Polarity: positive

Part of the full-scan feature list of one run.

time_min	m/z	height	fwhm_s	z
7.16	487.338	1.7e2	3	-
7.16	621.435	1.7e2	2	-
7.16	681.420	1.5e2	2	1
7.16	708.370	1.4e2	3	1
7.16	257.188	1.4e2	4	1
7.16	367.187	1.1e2	3	-
7.16	235.171	1.1e2	4	-
7.16	311.223	1.1e2	3	-
7.16	159.116	1.0e2	3	-
7.17	364.132	2.1e2	5	1
7.17	383.151	1.5e2	4	1
7.20	557.163	1.1e2	4	1
7.22	497.139	1.3e2	4	-
7.30	527.152	7.3e2	4	1
7.52	165.127	2.2e2	4	1
7.52	147.116	1.8e2	3	1
7.52	510.193	1.7e2	3	1
7.53	147.119	2.0e2	4	1
7.53	323.082	1.1e2	3	-
7.59	266.060	1.3e2	5	-
7.59	714.398	2.0e3	3	-
7.59	353.221	1.7e3	3	-
7.59	715.403	1.6e3	3	1
7.59	277.212	8.3e2	4	-
7.59	195.135	6.9e2	4	-
7.59	683.469	5.4e2	3	1
7.59	354.232	5.3e2	3	-
7.59	507.368	4.9e2	3	1
7.59	719.407	3.4e2	3	1
7.59	149.132	2.6e2	4	1
7.59	213.149	2.6e2	3	1
7.59	489.355	2.5e2	3	1
7.59	278.220	2.3e2	3	-
7.59	625.471	1.7e2	3	1
7.59	177.127	1.5e2	4	1
7.59	196.142	1.5e2	3	-
7.59	385.168	1.3e2	5	1
7.59	159.117	1.2e2	4	1
7.59	348.274	1.0e2	4	-
7.60	296.230	3.0e2	4	-
7.60	307.086	1.1e2	6	1
7.70	482.229	1.1e3	3	-
7.70	179.136	8.2e2	2	-
7.70	483.234	6.7e2	3	1
7.70	485.241	3.2e2	3	-
7.70	180.147	2.0e2	5	-
7.70	237.147	1.8e2	4	-
7.70	162.137	1.6e2	4	-
7.70	137.132	1.1e2	4	-
7.70	269.083	2.1e2	4	-
7.70	271.085	1.6e2	3	-
7.70	119.086	1.3e2	4	1
7.70	487.237	1.3e2	3	-
7.71	238.065	1.3e2	5	-
7.71	279.093	1.2e2	5	1
7.96	549.303	6.0e2	4	1
7.96	567.315	3.2e2	3	-
7.96	607.307	2.2e2	4	1
7.96	301.253	1.7e2	4	1
7.96	638.239	1.6e2	3	1
7.96	531.299	1.4e2	3	1
8.24	158.962	1.2e2	87	-
8.90	275.204	1.1e2	4	1
9.11	466.218	2.6e2	5	-
9.12	387.168	2.1e3	3	-
9.12	432.236	4.7e2	6	1
9.12	474.247	2.4e2	4	1
9.12	827.269	1.9e2	3	1
9.12	425.140	1.2e2	4	-
9.12	409.158	8.9e2	4	1
9.12	388.179	8.2e2	4	-
9.12	795.333	5.8e2	3	1
9.12	404.205	4.4e2	4	1
9.12	105.069	4.0e2	4	1
9.12	466.223	3.1e2	4	1
9.12	121.064	2.2e2	4	1
9.12	418.222	2.2e2	6	1
9.12	790.380	2.1e2	4	1
9.12	489.227	2.0e2	3	1
9.12	826.265	1.9e2	3	-
9.12	389.188	1.7e2	4	-
9.12	281.103	1.2e2	4	-
9.16	288.287	1.0e2	4	-
9.22	158.962	1.0e2	50	1
10.05	460.269	1.2e2	6	1
10.17	337.235	1.4e2	12	-
10.30	353.267	5.7e2	8	1
10.30	497.309	2.3e2	8	-
10.30	730.287	1.7e2	8	1
10.30	261.221	1.2e2	8	1
10.30	335.257	1.1e2	5	1
10.30	367.144	1.0e2	8	-
10.31	699.355	6.8e2	8	1
10.31	694.401	2.3e2	7	1
10.31	659.364	2.2e2	8	1
10.32	335.262	1.1e2	7	1
10.42	476.275	5.4e2	9	1
10.47	518.318	2.1e3	9	1
10.47	520.285	3.1e2	4	-
10.56	730.285	2.4e2	10	1
10.57	699.354	1.2e3	10	1
10.57	353.265	7.7e2	10	1
10.57	694.400	3.6e2	9	1
10.57	705.329	1.2e2	6	2
10.58	261.221	1.5e2	9	-
10.63	335.257	2.0e2	10	1
10.65	476.274	1.0e3	9	1
10.69	540.305	1.3e2	5	1
10.70	518.318	2.2e3	10	1
10.82	520.271	1.6e2	6	-
10.93	277.213	6.9e2	11	-
10.96	278.220	1.7e2	6	-
10.99	278.222	1.6e2	12	-
11.14	527.237	2.1e2	9	1
11.15	333.240	7.1e2	11	1
11.16	505.255	1.8e2	11	-
11.16	487.245	1.4e2	11	-
11.17	982.541	1.4e2	5	1
11.18	478.288	1.5e3	11	1
11.18	337.274	1.8e2	12	1
11.22	520.331	4.0e3	12	1
11.23	542.321	2.5e2	10	1
11.23	452.242	1.1e2	12	1
11.29	635.204	1.1e2	10	-
11.30	1056.624	1.2e2	3	1
11.31	353.267	2.9e2	12	1
11.32	579.282	4.1e2	10	1
11.33	497.311	1.0e2	12	-
11.34	522.290	6.3e2	3	1
11.34	601.266	1.1e2	10	1
11.42	537.302	3.7e2	11	1
11.43	478.284	2.6e3	12	1
11.44	460.283	1.2e2	11	1
11.45	982.539	2.0e2	11	-
11.45	527.241	1.5e2	13	-
11.47	542.319	2.8e2	12	1
11.48	520.327	4.5e3	11	-
11.48	1039.673	1.7e2	6	1
11.48	997.627	1.6e2	8	-
11.48	984.556	1.3e2	11	-
11.48	521.336	2.1e3	12	-
11.48	487.244	4.6e2	12	1
11.48	333.242	2.7e2	9	1
11.49	983.541	1.1e2	10	-
11.49	1024.585	1.1e2	9	-
11.51	452.240	1.3e2	12	-
11.53	335.256	5.0e2	12	1
11.53	507.269	1.2e2	11	-
11.54	469.234	2.4e2	13	-
11.55	354.271	2.0e2	12	1
11.55	992.607	2.0e2	5	1
11.55	497.312	1.0e2	12	-
11.56	1056.633	2.9e2	8	1
11.56	1057.631	1.8e2	4	-
11.57	537.301	7.7e2	12	1
11.57	1051.617	3.9e2	8	1
11.57	532.348	1.7e2	12	1
11.58	353.266	7.5e2	12	-
11.61	543.292	1.1e2	4	-
11.65	579.285	2.7e2	12	1
11.67	597.304	1.2e2	13	-
11.69	337.273	2.2e2	12	1
11.72	279.231	2.3e2	11	-
11.75	522.282	3.1e2	12	-
11.81	523.283	1.0e2	13	-
11.82	496.338	2.6e2	13	-
11.89	489.260	1.6e2	12	-
11.98	335.259	2.6e2	13	-
12.08	454.290	7.8e2	12	1
12.13	496.333	2.4e3	12	1
12.15	518.320	1.3e2	11	1
12.20	522.353	6.8e2	12	1
12.24	579.292	1.5e2	13	-
12.44	480.307	1.5e2	11	1
12.49	522.353	9.0e2	12	1
12.97	531.270	1.2e2	16	-
12.99	337.273	3.8e2	32	-
12.99	509.286	1.1e2	14	-
13.01	338.278	1.0e2	14	-
13.06	711.466	3.4e2	11	1
13.06	465.216	1.8e2	15	2
13.06	747.432	1.3e2	6	1
13.06	659.362	1.3e2	12	1
13.06	895.501	7.1e2	10	1
13.06	873.519	2.8e2	11	1
13.06	466.215	1.1e2	8	2
13.07	531.402	5.3e2	8	1
13.07	549.413	2.7e2	12	1
13.07	890.547	2.2e2	7	1
13.24	417.238	1.4e2	15	-
13.28	457.233	1.1e2	7	-
13.33	353.269	1.2e2	10	1
13.56	893.483	1.5e2	5	1
13.57	448.255	1.2e2	15	-
13.59	966.537	1.8e2	14	1
13.59	893.489	1.5e2	9	-
13.59	466.262	1.3e2	18	-
13.60	483.270	2.1e2	17	1
13.61	311.252	1.2e3	20	-
13.61	465.258	5.2e2	18	-
13.61	505.252	4.9e2	18	1
13.61	312.260	3.5e2	17	-
13.61	965.532	3.4e2	12	-
13.61	302.976	1.4e2	15	-
13.62	447.248	4.1e2	18	-
13.62	987.517	1.3e2	13	1
13.62	1021.453	1.1e2	12	1
13.62	270.095	1.1e2	20	-
13.63	539.188	2.4e2	15	1
13.66	541.186	1.0e2	15	-
13.72	417.239	1.3e2	23	-
13.76	524.369	2.9e2	9	1
14.04	337.273	1.3e2	9	1
14.05	263.237	1.2e2	10	-
14.10	352.322	1.1e2	7	1
14.11	335.150	3.7e2	7	1
14.12	279.226	9.8e2	7	-
14.12	280.234	2.7e2	7	1
14.18	1045.610	1.7e2	3	1
14.19	734.449	1.5e3	9	1
14.19	497.309	3.6e2	7	1
14.21	271.085	1.6e2	8	-
14.23	736.454	1.4e2	8	-
14.24	756.524	5.5e2	6	1
14.24	739.421	4.7e2	7	2
14.24	335.256	3.2e2	8	-
14.24	742.501	2.8e2	6	1
14.24	385.188	1.6e2	10	2
14.24	707.397	1.1e2	6	1
14.25	733.449	3.7e3	8	-
14.25	531.398	2.3e3	8	1
14.25	711.464	1.4e3	8	1
14.25	549.412	1.1e3	8	1
14.25	693.455	2.3e2	8	1
14.25	1443.913	2.2e2	4	1
14.25	1094.655	1.1e2	7	2
14.26	728.492	4.8e2	8	1
14.26	384.190	3.4e2	9	2
14.26	271.190	2.0e2	9	1
14.26	813.385	1.6e2	7	-
14.27	813.394	1.5e2	9	1
14.27	767.388	1.4e2	7	1
14.27	625.321	1.1e2	11	2
14.27	618.421	1.7e2	8	1
14.27	263.236	1.3e2	8	-
14.28	600.413	1.5e3	5	1
14.28	599.408	4.3e2	6	-
14.28	633.413	3.5e2	7	1
14.28	583.413	2.4e2	4	1
14.29	615.404	1.7e2	7	-
14.30	617.418	3.7e2	7	-
14.30	616.409	2.0e2	8	-
14.30	581.399	1.1e2	6	-
14.37	541.188	1.1e2	9	-
14.51	270.094	1.9e2	28	2
14.55	763.461	1.6e2	7	1
14.58	539.190	3.0e2	31	1
14.58	483.271	1.1e2	15	-
14.60	465.256	1.1e3	28	1
14.60	965.534	2.3e2	19	1
14.60	447.246	1.1e3	28	1
14.60	505.251	6.3e2	29	1
14.60	311.256	4.2e2	28	-
14.60	256.262	2.5e2	7	1
14.60	1021.454	1.1e2	17	1
14.61	987.516	1.5e2	16	1
14.61	483.268	1.2e2	14	-
14.63	967.548	1.3e2	20	1
14.64	467.270	1.2e2	24	-
14.65	637.303	3.9e2	5	1
14.65	659.287	1.3e2	5	1
14.66	682.363	1.3e2	4	-
14.67	529.386	2.5e2	6	1
14.68	731.431	9.1e2	7	1
14.69	726.480	1.3e2	8	1
14.70	726.472	1.5e2	5	1
14.71	449.265	1.1e2	17	-
14.77	743.436	1.3e2	7	1
14.79	873.517	1.8e2	6	1
14.86	282.278	3.3e2	7	1
14.95	302.978	1.0e2	23	-
14.97	541.200	2.0e2	41	-
14.98	829.505	2.3e2	5	-
14.98	467.275	1.2e2	32	-
14.98	263.239	1.1e2	6	-
14.98	337.165	4.6e2	5	-
14.98	339.163	1.9e2	5	1
14.98	314.276	1.3e2	28	1
14.99	376.318	1.2e2	6	1
14.99	338.173	1.1e2	4	-
15.00	735.463	7.4e2	8	1
15.01	313.271	4.9e2	43	-
15.02	507.266	5.8e2	38	-
15.05	533.420	1.2e2	8	1
15.05	143.961	1.1e2	21	-
15.06	621.269	1.2e2	5	1
15.09	975.563	1.1e2	12	1
15.09	308.294	1.0e2	4	-
15.12	508.270	1.6e2	38	-
15.14	143.959	1.1e2	11	-
15.17	139.988	2.2e2	50	-
15.17	111.520	1.4e2	47	-
15.20	112.014	4.3e2	50	-
15.22	591.256	6.5e2	5	1
15.22	184.986	1.2e2	47	-
15.23	111.015	7.9e2	59	-
15.24	100.507	2.3e2	42	-
15.24	829.506	2.0e2	8	1
15.25	589.241	3.5e2	5	1
15.28	141.984	1.1e2	25	-
15.30	441.315	1.0e2	5	-
15.31	593.269	4.3e3	5	1
15.31	615.256	1.9e2	4	1
15.31	423.310	1.5e2	4	-
15.31	463.303	1.0e2	5	-
15.36	143.961	1.2e2	29	-
15.40	334.308	1.1e2	5	-
15.51	441.316	1.6e2	5	-
15.57	593.274	2.6e2	4	1
15.60	600.414	2.0e2	4	1
15.60	617.418	1.8e2	6	1
15.60	599.411	1.6e2	6	-
15.67	938.585	1.2e2	9	1
15.68	571.393	8.0e2	4	1
15.68	937.582	2.2e2	12	1
15.68	531.403	1.5e2	4	1
15.79	395.220	3.1e2	5	1
15.79	975.561	1.5e2	5	1
15.86	711.465	2.7e2	4	1
15.89	737.482	1.2e2	5	1
15.94	813.510	3.7e2	8	1
15.96	284.290	8.3e2	4	1
15.99	600.415	3.4e2	4	1
15.99	599.412	3.0e2	3	-
15.99	617.418	2.0e2	5	-
16.00	599.405	2.7e2	4	-
16.02	367.279	1.1e3	4	1
16.02	389.265	2.3e2	4	-
16.02	310.288	2.2e3	3	-
16.02	311.308	1.2e3	5	-
16.02	349.271	3.6e2	4	1
16.02	293.283	2.4e2	5	-
16.02	619.602	1.1e2	6	-
16.08	811.501	1.1e2	6	-
16.17	319.298	4.2e2	4	1
16.17	290.209	1.1e2	4	-
16.18	336.318	1.3e3	3	-
16.18	337.327	4.2e2	4	-
16.31	607.290	2.7e2	3	1
16.41	643.293	1.0e2	2	1
16.42	610.182	1.2e2	10	-
16.47	101.070	1.4e2	67	-
16.48	813.510	1.7e2	4	1
16.52	324.326	2.3e2	4	1
16.65	413.258	1.6e3	2	-
16.65	391.281	6.3e2	4	1
16.65	414.268	5.4e2	3	1
16.65	803.543	4.2e2	3	1
16.65	149.023	1.8e2	4	1
16.68	393.293	3.6e2	4	-
16.79	536.165	1.0e2	5	1
16.96	957.554	4.0e2	4	1
16.99	675.667	6.4e3	4	1
16.99	338.300	2.7e3	3	-
16.99	340.377	1.5e3	3	-
16.99	321.310	1.0e3	5	1
16.99	697.655	2.8e2	4	1
16.99	340.531	2.8e2	4	-
16.99	360.324	2.5e2	5	1
16.99	341.021	1.2e2	4	-
16.99	342.050	1.0e2	5	-
17.00	338.875	2.2e3	4	-
17.00	339.272	1.7e3	3	1
17.00	339.125	1.4e3	2	-
17.00	340.024	1.3e3	4	-
17.00	338.771	1.3e3	4	-
17.00	339.877	1.0e3	2	-
17.00	340.777	9.6e2	4	-
17.00	339.650	8.7e2	3	-
17.00	406.323	7.2e2	4	1
17.00	340.167	6.1e2	3	-
17.00	339.006	5.7e2	3	2
17.00	340.923	5.1e2	3	-
17.00	341.157	4.8e2	3	-
17.00	954.610	4.4e2	6	1
17.00	339.796	3.3e2	4	-
17.00	228.195	2.0e2	5	1
17.00	266.173	1.9e2	5	-
17.00	303.304	1.7e2	3	1
17.00	613.484	1.7e2	6	1
17.00	341.533	1.6e2	4	-
17.00	340.659	1.2e2	2	-
17.00	1274.920	1.2e2	4	1
17.01	959.566	2.6e3	8	1
17.01	303.301	1.3e2	3	-
17.01	649.653	1.0e2	3	-
17.01	312.323	5.0e2	4	1
17.01	250.176	3.9e2	6	1
17.03	1027.554	1.6e2	7	1
17.05	933.517	3.0e2	9	1
